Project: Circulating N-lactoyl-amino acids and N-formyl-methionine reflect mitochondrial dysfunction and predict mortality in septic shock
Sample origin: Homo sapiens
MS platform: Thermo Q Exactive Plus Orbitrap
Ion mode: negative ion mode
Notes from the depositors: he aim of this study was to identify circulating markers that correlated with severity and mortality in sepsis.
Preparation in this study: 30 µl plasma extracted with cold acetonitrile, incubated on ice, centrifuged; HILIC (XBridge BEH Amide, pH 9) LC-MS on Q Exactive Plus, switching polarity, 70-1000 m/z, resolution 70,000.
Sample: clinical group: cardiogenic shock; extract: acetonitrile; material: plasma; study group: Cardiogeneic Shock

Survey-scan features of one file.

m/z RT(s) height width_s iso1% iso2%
241.181 91 1.4e6 10 18 -
866.591 91 1.1e6 6 51 -
157.087 92 2.2e6 7 9 -
239.165 92 1.2e6 8 18 -
229.534 93 9.6e6 8 20 -
169.123 93 9.0e6 7 10 -
150.056 93 7.5e6 7 8 -
157.123 94 4.8e6 6 8 -
816.576 94 4.1e6 7 48 -
818.591 94 2.1e6 9 43 12
263.023 94 1.7e6 9 9 5
279.614 95 4.5e6 7 29 -
167.108 95 3.2e6 6 11 -
215.165 95 1.8e6 6 13 -
156.067 95 1.4e6 6 7 -
227.997 95 1.4e6 6 10 -
480.161 95 1.3e6 7 26 -
165.092 97 4.8e7 5 11 -
380.118 97 1.1e7 5 19 3
213.150 97 4.2e6 5 11 -
185.118 97 2.3e6 7 12 -
107.050 97 1.8e6 6 - -
121.102 97 1.6e6 5 - -
82.954 97 1.6e6 6 - -
167.035 97 1.5e6 6 9 -
151.040 97 1.5e6 6 7 -
148.040 97 1.5e6 5 - -
189.096 97 1.0e6 5 - -
236.542 98 5.1e7 5 21 -
394.133 98 2.1e7 6 21 3
143.108 98 1.4e7 5 9 -
187.134 98 5.0e6 5 11 -
237.539 98 4.3e6 5 18 -
280.622 98 2.9e6 5 31 -
293.034 98 2.0e6 5 - -
474.090 98 1.4e6 5 - -
885.550 98 1.2e6 5 53 -
211.134 98 1.2e6 5 14 -
201.150 98 1.2e6 5 - -
498.290 99 1.8e6 6 32 -
141.017 99 1.7e6 15 - -
129.056 100 4.6e7 14 7 1
283.109 101 1.8e6 7 17 -
582.378 102 1.6e6 6 30 6
254.623 104 3.4e6 5 29 -
580.363 104 2.4e6 5 32 -
602.347 104 1.7e6 6 35 8
554.347 105 6.6e6 6 29 5
578.347 105 2.3e6 5 33 -
557.321 105 1.0e6 6 26 7
537.331 105 9.4e5 6 28 -
87.009 106 1.4e6 4 - -
255.631 106 1.2e6 6 29 -
141.092 108 3.2e6 14 - -
90.019 108 1.4e6 6 - -
146.966 111 1.7e6 16 - -
394.056 111 1.1e6 11 12 4
87.009 112 3.1e6 10 3 1
159.103 114 3.2e6 5 - -
133.992 114 1.5e6 13 4 5
222.992 116 9.9e5 12 - -
115.040 117 9.8e6 10 6 1
254.982 117 2.3e6 7 6 4
115.076 119 1.6e6 16 7 -
211.061 120 1.8e7 20 11 1
123.045 120 6.7e6 20 7 -
108.022 122 5.3e6 20 6 -
80.917 122 1.4e6 4 - -
78.919 122 1.2e6 4 - -
159.103 123 4.5e6 8 9 -
165.056 123 3.3e6 8 - -
141.017 123 2.1e6 14 - -
80.917 124 8.4e6 4 - -
78.919 125 8.4e6 5 - -
180.842 125 1.1e6 15 - -
78.919 128 8.8e6 5 - -
80.917 129 1.2e7 12 - -
178.844 129 1.2e6 12 - -
140.919 129 9.4e5 14 - -
121.030 132 7.5e6 17 8 -
78.919 134 1.0e7 6 - -
211.072 134 2.7e6 11 - -
254.623 134 1.7e6 18 31 -
273.972 134 1.6e6 10 11 101
151.051 135 5.2e6 11 8 -
101.025 135 4.7e6 7 5 1
107.051 136 1.3e6 16 - -
150.056 136 1.3e6 7 - -
554.347 137 2.3e6 23 - -
179.997 137 1.0e6 14 5 5
131.071 141 4.4e6 22 7 1
150.056 141 1.8e6 5 - -
101.061 141 1.7e6 33 - -
267.124 141 1.5e6 20 15 -
174.056 142 1.4e6 21 - -
141.017 146 2.7e6 46 - -
150.056 149 2.2e6 9 9 -
194.046 151 3.1e7 20 10 1
175.098 151 3.2e6 5 10 -
165.056 152 4.8e6 9 10 -
204.067 152 4.7e6 12 12 -
255.631 152 3.0e6 7 27 -
192.067 152 1.5e6 22 10 -
85.005 152 1.1e6 70 - -
287.612 152 9.6e5 10 26 -
165.042 153 2.5e7 7 6 1
211.061 153 5.1e6 14 10 -
115.040 153 4.5e6 12 6 -
87.009 153 2.3e6 4 - -
123.045 153 1.9e6 14 7 -
113.025 153 1.5e6 23 6 -
108.022 153 1.4e6 14 8 -
129.056 153 1.3e6 12 7 -
75.009 153 1.2e6 14 - -
254.623 153 1.2e6 10 29 -
83.025 153 1.0e6 58 - -
145.087 153 9.4e5 9 8 -
90.019 154 5.0e6 4 - -
328.162 154 4.6e6 9 38 -
172.958 154 2.7e6 11 - -
295.112 154 1.5e6 11 28 -
255.233 154 1.3e6 11 - -
471.242 154 1.1e6 9 23 -
283.264 154 9.4e5 11 19 -
288.620 156 3.9e7 10 30 -
94.981 156 4.1e6 11 - -
289.617 156 2.8e6 10 33 -
170.082 156 2.6e6 12 8 -
244.065 156 2.4e6 10 10 5
285.207 156 2.0e6 11 20 -
265.145 156 1.7e6 11 16 -
232.029 156 1.7e6 11 8 4
116.929 156 1.6e6 16 - -
157.087 156 1.5e6 11 9 -
283.192 156 1.4e6 12 19 -
119.017 156 1.4e6 11 - -
206.082 156 1.2e6 12 15 -
505.033 157 1.8e7 10 20 35
448.307 157 7.7e6 11 28 5
514.284 157 3.6e6 11 32 4
236.541 157 2.2e6 7 16 -
230.013 157 1.5e6 9 7 -
329.000 157 1.5e6 10 12 35
149.028 158 6.4e6 10 6 5
87.009 159 6.6e7 7 3 1
90.019 159 3.8e7 10 - -
269.151 160 1.6e6 18 15 4
210.044 162 1.0e6 11 - -
117.056 163 3.9e7 25 6 1
87.009 168 2.6e7 5 - -
134.061 173 2.2e6 13 - -
101.061 173 1.2e6 7 - -
330.085 177 5.5e6 17 16 2
267.074 177 3.9e6 12 10 2
152.023 177 2.8e6 13 6 -
214.022 177 1.0e6 17 - -
133.051 177 1.0e6 23 - -
151.026 179 1.9e8 13 5 -
303.060 179 2.5e7 13 10 1
325.042 180 1.2e6 11 10 -
352.067 180 1.1e6 15 16 -
85.005 181 1.2e6 5 - -
134.061 182 1.8e6 11 - -
131.071 185 5.6e6 24 7 -
141.017 186 3.2e6 12 - -
85.005 188 9.7e5 7 - -
94.925 190 1.8e6 5 - -
135.031 192 9.9e6 9 5 -
191.020 192 2.9e6 25 8 -
134.061 193 4.9e6 5 9 -
188.035 193 4.9e6 9 9 -
134.895 193 2.9e6 5 - -
187.003 193 2.6e6 12 5 37
129.019 193 2.4e6 16 6 -
171.008 193 1.0e6 7 9 41
144.045 193 9.7e5 9 13 -
178.051 194 1.7e8 10 10 1
279.039 194 3.9e7 9 10 33
214.028 194 5.9e6 8 10 32
177.023 194 4.3e6 14 11 5
243.062 194 3.9e6 10 10 2
238.049 194 2.9e6 9 9 32
113.049 195 1.4e6 6 - -
112.052 196 1.3e8 9 4 -
94.925 197 3.1e6 7 - -
134.895 197 2.8e6 9 - -
96.970 199 1.0e6 13 - -
148.028 200 1.7e7 9 4 35
283.069 200 1.3e7 9 12 1
193.062 200 1.9e6 9 10 -
319.045 200 1.9e6 9 9 33
217.027 200 1.3e6 10 8 32
175.025 200 9.5e5 13 8 -
181.051 201 7.1e7 10 10 1
255.135 201 1.0e7 15 14 1
176.039 201 1.5e6 13 6 -
163.040 201 1.1e6 9 10 -
92.928 202 4.4e6 20 - -
164.058 202 1.7e6 7 7 -
528.264 202 1.4e6 8 28 -
135.045 202 1.2e6 9 8 -
281.055 203 4.3e7 7 10 32
245.078 204 1.5e6 8 10 -
157.037 207 5.6e6 8 4 1
305.055 208 3.0e6 10 12 32
619.289 212 1.1e6 6 34 8
89.025 212 1.1e6 20 - -
160.842 213 1.3e6 4 - -
162.839 213 1.3e6 4 - -
215.015 214 1.3e6 10 7 34
197.808 215 1.2e6 5 - -
180.053 216 1.4e6 6 6 -
243.135 218 2.7e6 6 12 -
241.120 219 2.4e7 6 12 1
263.628 219 8.6e6 6 30 -
528.264 219 6.0e6 6 28 3
103.040 219 2.9e6 8 - -
199.038 219 1.6e6 16 7 34
145.062 220 3.3e6 6 5 -
263.104 221 6.1e7 6 14 1
106.059 221 3.1e6 4 - -
299.081 221 1.2e6 6 11 32
101.025 222 1.2e7 4 10 1
151.007 222 2.4e6 6 - -
188.093 222 1.6e6 5 - -
166.018 222 1.4e6 6 - -
196.029 222 1.4e6 6 - -
112.986 222 1.2e6 13 - -
124.991 224 8.9e7 5 2 5
106.059 224 2.0e7 4 4 1
151.026 224 1.1e7 11 5 1
215.073 224 5.3e6 5 9 -
218.092 224 4.5e6 5 8 -
300.040 224 3.6e6 7 9 4
104.044 224 2.3e6 5 11 -
94.981 224 1.8e6 5 - -
255.160 224 1.7e6 6 13 -
253.145 224 1.7e6 8 14 -
234.081 224 1.6e6 6 - -
79.957 224 1.6e6 5 - -
92.035 224 1.5e6 22 - -
183.139 224 1.4e6 6 16 -
75.009 224 1.4e6 20 - -
231.992 224 1.2e6 6 - -
147.066 224 1.2e6 6 - -
214.077 224 1.2e6 5 - -
85.005 224 1.1e6 88 - -
99.046 224 1.0e6 5 - -
217.096 224 1.0e6 5 - -
180.034 225 1.2e6 6 - -
167.046 226 1.1e6 12 8 -
194.046 227 1.4e7 5 10 -
92.928 227 8.1e6 7 - -
230.997 227 1.8e6 6 - -
224.028 227 9.9e5 10 - -
274.003 227 9.8e5 6 - -
216.981 228 4.6e6 6 8 -
225.025 228 4.0e6 10 2 3
464.302 228 3.4e6 8 29 5
312.073 228 1.2e6 6 - -
101.061 228 1.2e6 82 6 -
208.935 228 1.1e6 7 - -
94.925 230 5.8e6 12 - -
96.922 230 1.0e6 12 - -
134.895 231 8.1e6 10 - -
136.892 231 2.6e6 10 - -
336.073 231 1.3e6 6 16 -
262.039 231 1.1e6 7 12 -
181.072 231 9.5e5 7 - -
246.992 232 3.5e6 6 8 4
307.119 232 2.7e6 6 18 -
525.059 232 1.3e6 6 21 35
269.067 233 7.0e6 6 13 -
373.114 233 2.7e6 6 17 -
117.056 234 6.5e6 6 6 -
241.145 234 2.6e6 5 15 -
133.051 234 2.0e6 7 5 -
82.954 234 1.7e6 12 - -
87.045 234 1.5e6 6 5 -
480.214 234 1.1e6 7 28 -
170.119 236 8.9e6 7 10 -
99.046 237 1.5e6 6 6 -
229.145 237 1.1e6 6 12 -
201.054 238 5.8e6 10 7 34
131.071 239 1.9e6 6 6 -
300.040 241 2.5e6 6 8 2
141.017 242 4.2e6 19 - -
155.010 243 2.8e7 6 6 1
111.020 243 2.5e7 6 4 -
333.009 243 3.8e6 6 10 -
188.057 243 2.0e6 7 - -
212.969 243 9.6e5 6 - -
203.083 244 1.5e7 7 11 -
216.981 245 4.4e6 6 7 4
87.045 245 1.8e6 7 6 10
131.035 245 1.7e6 7 - -
137.024 245 1.3e6 5 11 -
119.035 245 1.2e6 8 - -
89.025 246 4.8e8 8 4 1
190.052 246 2.7e7 7 3 1
187.042 246 2.1e7 7 6 2
193.062 246 8.5e6 7 - -
189.056 246 6.7e6 7 5 13
186.046 246 5.1e6 7 7 27
224.022 246 3.0e6 6 - -
221.012 246 2.5e6 6 - -
277.074 246 2.1e6 8 12 -
280.084 246 1.4e6 8 - -
373.114 246 1.4e6 5 20 -
227.032 246 9.7e5 6 - -
92.035 248 3.8e8 3 0 1
164.072 248 4.0e7 8 11 -
215.033 248 9.8e6 7 7 32
199.038 248 3.7e6 7 7 25
223.082 248 3.2e6 7 9 -
192.066 248 1.9e6 7 18 -
87.009 248 1.8e6 8 - -
204.048 248 1.7e6 7 - -
179.056 248 1.6e6 7 10 -
196.048 248 1.3e6 6 - -
90.019 248 1.2e6 7 - -
182.066 248 1.1e6 6 - -
92.035 249 2.9e8 8 0 1
105.047 249 1.6e7 3 - -
104.044 249 5.4e6 7 10 -
89.022 249 2.7e6 7 - -
88.996 249 1.7e6 7 - -
207.078 249 1.4e6 8 12 -
89.029 249 1.3e6 6 - -
328.151 249 1.1e6 6 17 -
201.058 250 8.2e6 7 9 14
204.068 250 5.5e6 7 5 10
200.061 250 2.3e6 7 7 31
203.071 250 1.5e6 7 - -
117.056 250 1.3e6 7 10 -
143.071 251 1.4e6 3 8 -
280.071 252 1.5e6 7 - -
244.094 252 1.1e6 7 - -
189.041 255 3.9e7 5 8 1
116.072 255 2.6e6 5 5 -
133.051 255 1.4e6 7 6 -
159.078 255 1.0e6 5 - -
130.087 256 4.4e7 7 0 -
131.091 256 2.9e6 7 6 -
73.030 256 2.1e6 7 3 -
130.051 257 8.2e6 6 5 -
88.041 257 2.2e6 6 - -
269.055 257 1.5e6 6 8 30
135.068 257 1.1e6 6 - -
541.266 257 1.0e6 6 31 5
243.062 259 2.9e7 7 10 1
153.031 259 1.5e6 7 6 -
183.016 262 1.9e7 8 5 1
218.103 262 3.8e6 6 10 -
119.035 264 3.3e7 7 5 1
244.094 264 1.4e6 7 10 -
269.140 264 1.1e6 6 14 -
149.046 266 9.9e6 10 5 1
216.088 266 1.5e6 6 9 -
147.066 266 1.4e6 6 7 -
225.113 266 1.1e6 7 14 -
130.087 267 3.2e7 7 0 -
131.091 267 2.0e6 7 6 -
267.124 267 1.3e6 7 15 -
128.072 268 1.3e6 7 6 -
283.069 269 2.3e6 6 10 -
160.062 270 1.4e7 6 7 1
256.060 272 5.7e6 8 8 33
151.061 272 5.5e6 6 6 1
187.038 272 4.6e6 6 5 35
133.051 272 3.3e6 6 5 -
144.067 272 3.1e6 6 7 -
116.035 273 5.3e6 6 4 -
148.044 273 5.2e6 4 - -
260.024 273 1.9e6 8 - -
74.025 273 1.0e6 7 - -
75.009 274 3.0e6 6 2 3
279.089 274 2.0e6 6 9 -
144.030 275 3.3e6 10 5 -
258.075 275 2.9e6 6 9 32
126.020 275 2.0e6 10 5 -
129.019 278 1.1e6 8 6 -
147.030 278 1.1e6 8 6 -
151.007 279 8.8e6 8 4 5
157.025 279 1.7e6 5 5 -
213.113 281 9.4e5 6 11 -
165.005 286 1.2e7 6 5 1
387.053 286 3.2e6 8 9 2
199.098 286 9.9e5 6 11 -
182.032 287 8.7e7 11 6 1
180.067 287 1.8e7 7 9 1
139.026 287 1.2e7 11 4 1
96.021 287 2.4e6 11 4 -
183.029 288 1.6e6 11 6 -
144.030 288 9.5e5 30 - -
189.088 291 1.1e6 7 8 -
199.969 292 7.3e6 7 3 9
326.088 292 6.0e6 7 15 2
116.072 293 3.2e7 7 5 -
146.046 293 1.7e7 7 6 1
